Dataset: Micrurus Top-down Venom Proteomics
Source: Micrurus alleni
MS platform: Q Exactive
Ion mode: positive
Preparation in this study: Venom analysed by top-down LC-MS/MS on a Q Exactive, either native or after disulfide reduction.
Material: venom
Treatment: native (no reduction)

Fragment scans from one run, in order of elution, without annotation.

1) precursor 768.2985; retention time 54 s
(385.1581,100); (160.0349,71); (403.1213,31); (403.1690,26); (768.3027,24); (606.2014,20);
(421.1320,16); (406.1327,15); (270.0938,15); (383.1627,13); (228.0727,11); (359.2048,11);
(138.0553,6); (260.1102,5); (606.2487,5); (386.1612,5); (248.1118,5); (104.9926,4)

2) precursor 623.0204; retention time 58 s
(319.0638,100); (430.9949,87); (274.9883,80); (292.9987,34); (412.9844,33); (230.9816,15);
(256.9778,13); (273.9919,11); (345.0607,11); (429.9986,10); (230.9987,9); (248.9920,9);
(327.0496,9); (136.9931,8); (449.0054,8); (186.9917,7); (431.9982,7); (205.0023,6);
(249.0092,6); (320.0671,6); (454.0108,6); (118.9825,5)

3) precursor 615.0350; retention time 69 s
(152.0570,100); (205.0025,28); (231.9894,27); (350.0177,24); (223.0131,23); (161.0125,23);
(248.9921,22); (423.0090,21); (153.0603,18); (404.9986,16); (143.0018,11); (267.0025,10);
(484.0584,10); (186.9919,9); (233.9877,9); (482.0601,9); (226.0253,8)

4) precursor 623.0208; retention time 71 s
(430.9951,100); (274.9885,78); (292.9988,37); (412.9844,29); (230.9817,15); (429.9987,12);
(449.0057,11); (273.9920,10); (256.9779,10); (248.9922,9); (230.9988,8); (454.0111,7);
(431.9984,7); (136.9931,7); (249.0092,6); (186.9918,6); (205.0025,6); (292.0023,5);
(411.9879,5)

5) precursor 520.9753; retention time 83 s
(248.9922,100); (161.0125,100); (267.0027,87); (205.0025,86); (223.0131,71); (423.0090,65);
(404.9985,60); (346.9599,59); (328.9490,47); (186.9918,44); (143.0019,43); (69.0340,43);
(134.9966,21); (84.9600,18); (299.0616,17); (317.0185,15); (179.0231,15); (243.0505,14);
(56.9654,14); (177.0074,13); (447.3484,12); (272.0080,12)

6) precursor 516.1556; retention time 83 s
(132.9874,100); (341.0463,65); (492.4055,44); (167.0294,31); (342.0496,25); (269.0137,25);
(218.9881,23); (147.0031,23); (340.9990,22); (158.9669,21); (103.0132,17); (493.4088,16);
(187.0161,15); (254.9982,11); (203.0032,10); (270.0170,9); (271.0106,9); (281.0245,9);
(297.0082,8); (133.9908,8); (104.9925,8); (270.0136,8)

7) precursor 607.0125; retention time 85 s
(179.0230,100); (509.0458,38); (335.0288,32); (197.0335,28); (291.0387,25); (353.0399,25);
(221.0337,18); (247.0492,18); (134.9967,17); (161.0125,15); (219.0545,14); (116.9861,14);
(203.0229,12); (98.9755,10); (273.0283,8); (173.0125,7); (177.0074,5); (191.0229,5);
(149.0124,5); (317.0182,4); (447.0452,4); (185.0125,4)

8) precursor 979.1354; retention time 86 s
(509.0457,100); (179.0230,99); (335.0288,54); (353.0399,52); (291.0387,37); (247.0491,36);
(197.0336,31); (221.0337,23); (219.0545,19); (134.9967,16); (161.0125,15); (203.0229,13);
(116.9861,12); (377.0399,11); (249.0283,10); (510.0495,9); (263.0439,8); (491.0351,8);
(98.9755,8); (185.0124,8); (317.0185,8); (273.0284,8)

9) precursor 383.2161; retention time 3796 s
(172.1157,100); (116.0530,80); (57.0704,44); (59.9908,18); (383.2167,11); (173.1190,6)

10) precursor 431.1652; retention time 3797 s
(227.0777,100); (116.0530,55); (172.1157,53); (57.0704,30); (431.1660,16); (59.9908,15);
(268.1040,7); (91.0575,7); (228.0810,5)

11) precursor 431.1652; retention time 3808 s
(227.0776,100); (172.1156,53); (116.0530,50); (57.0704,28); (431.1659,17); (59.9907,12);
(268.1038,8); (228.0810,5)

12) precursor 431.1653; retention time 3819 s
(227.0776,100); (116.0529,54); (172.1157,53); (57.0704,35); (431.1659,16); (59.9908,14);
(268.1038,6); (91.0575,4)

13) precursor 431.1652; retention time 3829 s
(227.0776,100); (172.1156,52); (116.0530,49); (57.0704,30); (431.1659,18); (59.9907,13);
(268.1037,7); (91.0575,6); (228.0809,5)

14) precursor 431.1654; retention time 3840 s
(227.0777,100); (172.1157,51); (116.0530,41); (57.0704,22); (431.1659,17); (59.9907,10);
(91.0575,9); (361.0259,6); (228.0811,4); (268.1038,4)
